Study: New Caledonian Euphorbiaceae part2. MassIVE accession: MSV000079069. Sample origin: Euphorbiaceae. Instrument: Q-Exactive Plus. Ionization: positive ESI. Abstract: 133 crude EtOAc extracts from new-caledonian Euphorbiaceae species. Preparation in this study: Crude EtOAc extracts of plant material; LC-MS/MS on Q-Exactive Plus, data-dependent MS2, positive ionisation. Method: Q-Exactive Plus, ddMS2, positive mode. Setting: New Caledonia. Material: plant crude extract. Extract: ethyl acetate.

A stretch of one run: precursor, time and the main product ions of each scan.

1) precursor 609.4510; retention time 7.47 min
(67.0548, 722) (69.0704, 473) (81.0704, 999) (93.0703, 591) (95.0859, 975) (107.0858, 549) (109.1015, 523) (119.0857, 570) (145.1011, 610) (171.1165, 491)

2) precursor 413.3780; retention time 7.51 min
(69.0705, 683) (81.0705, 807) (95.0860, 999) (109.1016, 712) (133.1013, 673) (147.1169, 658) (159.1171, 848) (161.1325, 605) (187.1485, 607) (245.0318, 638)

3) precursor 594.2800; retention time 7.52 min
(447.2160, 58) (460.2244, 141) (461.2309, 179) (462.2372, 76) (492.2528, 47) (505.2183, 87) (506.2235, 49) (533.2548, 999) (534.2577, 629) (594.2790, 535)

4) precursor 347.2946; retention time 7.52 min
(67.0549, 376) (81.0704, 882) (93.0703, 850) (95.0860, 999) (107.0859, 657) (109.1014, 607) (121.1014, 739) (133.1012, 370) (135.1168, 809) (149.1325, 607)

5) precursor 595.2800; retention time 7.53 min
(448.2211, 38) (460.2226, 45) (461.2300, 146) (462.2371, 143) (463.2418, 40) (506.2259, 105) (533.2574, 93) (534.2595, 999) (535.2625, 392) (595.2841, 370)

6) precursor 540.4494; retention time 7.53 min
(57.0708, 228) (69.0705, 34) (71.0864, 223) (73.0655, 49) (83.0863, 19) (85.1019, 132) (87.0449, 20) (89.0605, 999) (133.0864, 268) (177.1126, 35)

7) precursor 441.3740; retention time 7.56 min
(81.0706, 538) (95.0860, 999) (107.0860, 545) (109.1017, 762) (121.1015, 651) (123.1173, 409) (133.1015, 407) (135.1173, 423) (147.1172, 339) (177.1640, 388)

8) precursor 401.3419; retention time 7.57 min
(57.0706, 50) (69.0705, 85) (83.0861, 52) (136.0520, 76) (137.0598, 999) (138.0665, 73) (151.0755, 62) (163.0754, 136) (177.0911, 278) (191.1066, 102)

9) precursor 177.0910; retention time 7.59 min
(93.0703, 24) (95.0858, 32) (107.0857, 47) (121.0649, 140) (121.1013, 80) (131.0856, 35) (149.0960, 259) (159.0804, 66) (162.0672, 35) (177.0909, 999)

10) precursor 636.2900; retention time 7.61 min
(447.2160, 130) (474.2004, 125) (475.2103, 230) (476.2145, 114) (487.2138, 85) (547.2747, 349) (548.2795, 194) (575.2645, 999) (576.2682, 637) (607.2945, 82)

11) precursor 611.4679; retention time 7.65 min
(67.0548, 644) (69.0704, 489) (81.0704, 999) (93.0702, 689) (95.0859, 874) (107.0858, 590) (109.1014, 535) (121.1015, 536) (133.1011, 486) (145.1008, 570)

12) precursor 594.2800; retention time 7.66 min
(460.2241, 107) (461.2306, 148) (462.2368, 55) (492.2531, 37) (505.2166, 49) (533.2542, 999) (534.2570, 579) (535.2606, 48) (565.2859, 28) (594.2787, 200)

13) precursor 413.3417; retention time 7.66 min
(69.0704, 124) (81.0704, 249) (95.0858, 349) (107.0858, 119) (109.1013, 280) (121.1012, 151) (151.0753, 999) (177.0910, 206) (191.1065, 338) (205.1220, 117)

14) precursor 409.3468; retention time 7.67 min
(81.0703, 423) (95.0859, 999) (107.0858, 553) (109.1014, 810) (121.1012, 481) (135.1167, 407) (149.1323, 538) (161.1325, 377) (163.1479, 511) (175.1482, 453)

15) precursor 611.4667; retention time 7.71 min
(67.0547, 647) (69.0704, 508) (81.0703, 999) (93.0700, 586) (95.0858, 977) (107.0856, 583) (109.1012, 490) (119.0855, 450) (133.1013, 558) (145.1009, 480)

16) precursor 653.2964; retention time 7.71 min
(492.2138, 26) (503.2430, 224) (504.2475, 41) (521.2537, 142) (522.2600, 18) (537.2443, 29) (547.2324, 36) (565.2433, 999) (566.2461, 150) (620.4694, 19)

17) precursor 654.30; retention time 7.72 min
(492.2133, 35) (503.2436, 237) (504.2473, 143) (521.2544, 155) (522.2571, 77) (537.2485, 39) (547.2327, 38) (565.2441, 999) (566.2472, 676) (567.2491, 50)

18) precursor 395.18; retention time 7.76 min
(98.0967, 999) (116.9720, 254) (158.9947, 311) (170.9947, 178) (173.0105, 438) (174.9897, 471) (177.0054, 187) (185.0104, 190) (189.0053, 510) (311.1165, 500)

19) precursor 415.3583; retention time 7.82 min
(69.0706, 157) (81.0706, 178) (95.0861, 259) (107.0860, 159) (109.1017, 208) (121.1016, 180) (150.0679, 175) (151.0757, 999) (152.0790, 145) (191.1070, 299)

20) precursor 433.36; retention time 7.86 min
(69.0705, 47) (95.0860, 47) (150.0675, 753) (151.0754, 999) (152.0795, 154) (177.0911, 48) (191.1065, 550) (192.1099, 108) (414.3490, 519) (415.3522, 312)

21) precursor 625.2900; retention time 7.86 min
(500.2152, 114) (504.2478, 174) (536.2744, 206) (537.2784, 92) (546.2577, 999) (547.2607, 426) (565.2764, 108) (574.2523, 351) (575.2552, 150) (606.2785, 108)

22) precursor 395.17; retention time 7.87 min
(57.0705, 39) (69.0704, 30) (81.0704, 32) (95.0859, 40) (98.0968, 999) (99.1001, 25) (109.1019, 25) (182.1539, 139) (311.1169, 513) (312.1202, 29)

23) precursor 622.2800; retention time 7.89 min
(459.2166, 61) (475.2105, 43) (485.2332, 78) (503.2437, 89) (513.2281, 35) (517.2643, 45) (535.2710, 113) (545.2542, 999) (573.2488, 299) (605.2748, 51)

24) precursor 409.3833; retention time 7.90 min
(81.0704, 622) (95.0860, 999) (109.1015, 799) (121.1014, 483) (123.1170, 449) (135.1168, 436) (137.1326, 419) (149.1326, 480) (163.1481, 352) (191.1795, 394)

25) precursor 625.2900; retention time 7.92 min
(297.2795, 56) (460.2181, 58) (486.2397, 95) (504.2501, 65) (536.2739, 61) (545.2546, 81) (546.2584, 999) (547.2615, 392) (574.2533, 285) (575.2573, 119)

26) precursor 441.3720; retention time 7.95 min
(57.0705, 497) (69.0704, 462) (81.0703, 901) (95.0858, 953) (107.0858, 507) (109.1013, 883) (121.1012, 552) (123.1169, 529) (135.1167, 508) (233.1898, 999)

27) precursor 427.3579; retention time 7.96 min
(81.0704, 417) (95.0860, 999) (107.0858, 446) (109.1015, 682) (121.1015, 566) (123.1168, 297) (135.1169, 429) (149.1325, 307) (165.0910, 312) (177.1639, 382)

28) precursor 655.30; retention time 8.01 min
(422.2431, 511) (466.2329, 830) (504.2489, 984) (505.2533, 344) (522.2985, 526) (550.2909, 999) (552.2695, 386) (567.2935, 861) (576.2700, 537) (577.2752, 351)

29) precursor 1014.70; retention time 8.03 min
(1013.6979, 971) (1014.7009, 999)

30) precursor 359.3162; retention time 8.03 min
(57.0707, 999) (67.0549, 208) (69.0706, 170) (71.0863, 816) (81.0705, 338) (83.0862, 201) (85.1018, 556) (95.0861, 502) (97.1017, 196) (109.1017, 188)

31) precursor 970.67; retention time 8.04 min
(969.6694, 999) (970.6726, 982)

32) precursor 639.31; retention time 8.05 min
(473.2322, 75) (474.2370, 220) (486.2386, 108) (504.2484, 76) (532.2471, 72) (559.2715, 93) (560.2744, 999) (561.2776, 401) (588.2684, 208) (589.2714, 86)

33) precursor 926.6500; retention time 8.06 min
(925.6432, 999) (926.6470, 954)

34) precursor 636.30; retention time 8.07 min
(459.2151, 67) (473.2336, 191) (485.2337, 102) (503.2443, 87) (515.2441, 49) (531.2415, 62) (549.2871, 91) (559.2706, 999) (587.2651, 212) (619.2911, 44)

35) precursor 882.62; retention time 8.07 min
(881.6163, 999) (882.6195, 939)

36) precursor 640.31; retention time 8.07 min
(474.2357, 99) (475.2403, 175) (487.2430, 102) (533.2502, 65) (551.2931, 70) (559.2703, 73) (560.2742, 155) (561.2772, 999) (562.2798, 239) (589.2714, 221)

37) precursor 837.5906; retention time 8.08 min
(837.5908, 999)

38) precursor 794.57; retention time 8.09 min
(96.7670, 15) (794.5668, 999)

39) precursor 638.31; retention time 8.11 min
(473.2338, 236) (474.2383, 116) (485.2343, 112) (503.2449, 81) (531.2443, 73) (549.2889, 76) (559.2715, 999) (560.2748, 625) (587.2662, 195) (588.2687, 133)

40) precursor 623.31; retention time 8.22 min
(460.2209, 59) (461.2286, 136) (462.2356, 172) (474.2374, 47) (534.2549, 133) (561.2877, 71) (562.2891, 999) (563.2921, 344) (594.2757, 101) (623.3130, 153)

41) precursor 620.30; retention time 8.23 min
(459.2171, 89) (460.2243, 83) (461.2331, 136) (473.2337, 45) (487.2525, 32) (505.2182, 25) (519.2328, 30) (533.2513, 114) (561.2858, 999) (593.2729, 91)

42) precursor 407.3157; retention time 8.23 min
(93.0704, 198) (95.0860, 59) (105.0703, 59) (107.0859, 395) (109.1015, 72) (121.0651, 124) (133.1013, 538) (135.1170, 214) (161.0962, 500) (179.1067, 999)

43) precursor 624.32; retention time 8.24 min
(461.2270, 84) (462.2337, 144) (463.2392, 134) (535.2588, 138) (561.2856, 46) (562.2910, 138) (563.2927, 999) (564.2954, 286) (595.2789, 97) (624.3166, 134)

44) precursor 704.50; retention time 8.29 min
(89.0603, 7) (419.2258, 36) (420.2281, 12) (645.4687, 8) (704.4995, 999)

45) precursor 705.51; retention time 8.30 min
(95.0860, 13) (107.0860, 6) (333.2060, 13) (419.2248, 6) (420.2292, 16) (449.2515, 6) (645.4691, 21) (705.5073, 999)

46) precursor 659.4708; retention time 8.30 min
(95.0860, 6) (375.1993, 29) (659.4703, 999)

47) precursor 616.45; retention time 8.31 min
(331.1721, 26) (332.1764, 9) (616.4475, 999)

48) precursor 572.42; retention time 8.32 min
(287.1466, 34) (572.4214, 999)

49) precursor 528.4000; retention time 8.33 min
(243.1201, 20) (528.3948, 999)

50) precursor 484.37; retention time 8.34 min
(63.8653, 42) (199.0940, 16) (484.3690, 999)

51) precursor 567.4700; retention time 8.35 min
(57.0705, 35) (71.0861, 28) (81.0704, 15) (85.1015, 18) (89.0601, 115) (95.0859, 20) (133.0859, 31) (311.2942, 999) (312.2975, 347) (313.3010, 19)

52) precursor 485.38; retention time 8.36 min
(57.0705, 6) (89.0601, 13) (95.0859, 11) (107.0859, 9) (109.1014, 10) (485.3788, 999)

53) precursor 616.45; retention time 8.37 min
(81.0704, 16) (89.0604, 31) (93.0703, 10) (95.0860, 15) (105.0702, 11) (107.0859, 12) (121.1019, 10) (331.1735, 35) (332.1780, 11) (616.4475, 999)

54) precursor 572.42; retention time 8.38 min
(64.0444, 22) (64.0481, 16) (89.0601, 18) (287.1456, 32) (572.4212, 999)

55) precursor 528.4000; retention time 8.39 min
(89.0601, 25) (243.1197, 26) (528.3949, 999)

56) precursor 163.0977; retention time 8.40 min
(54.0345, 903) (81.0452, 705) (95.0607, 110) (113.9639, 68) (121.0637, 107) (122.0714, 999) (123.0804, 63) (136.0868, 375) (140.0817, 73) (163.0977, 960)

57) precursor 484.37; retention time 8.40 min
(69.0705, 16) (81.0703, 26) (89.0603, 26) (95.0859, 23) (109.1014, 10) (199.0943, 17) (484.3685, 999)

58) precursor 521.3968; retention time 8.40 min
(80.0238, 71) (81.0703, 20) (85.1016, 22) (89.0600, 81) (95.0860, 22) (148.0858, 60) (233.1509, 77) (311.2942, 999) (353.2442, 134) (521.3983, 407)

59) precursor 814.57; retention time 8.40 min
(435.2537, 29) (447.2174, 51) (461.2333, 77) (462.2366, 61) (507.2773, 85) (508.2773, 44) (534.2623, 240) (535.2693, 999) (536.2730, 474) (537.2760, 47)

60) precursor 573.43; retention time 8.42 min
(89.0600, 5) (93.0705, 5) (95.0860, 8) (109.1016, 6) (573.4322, 999)
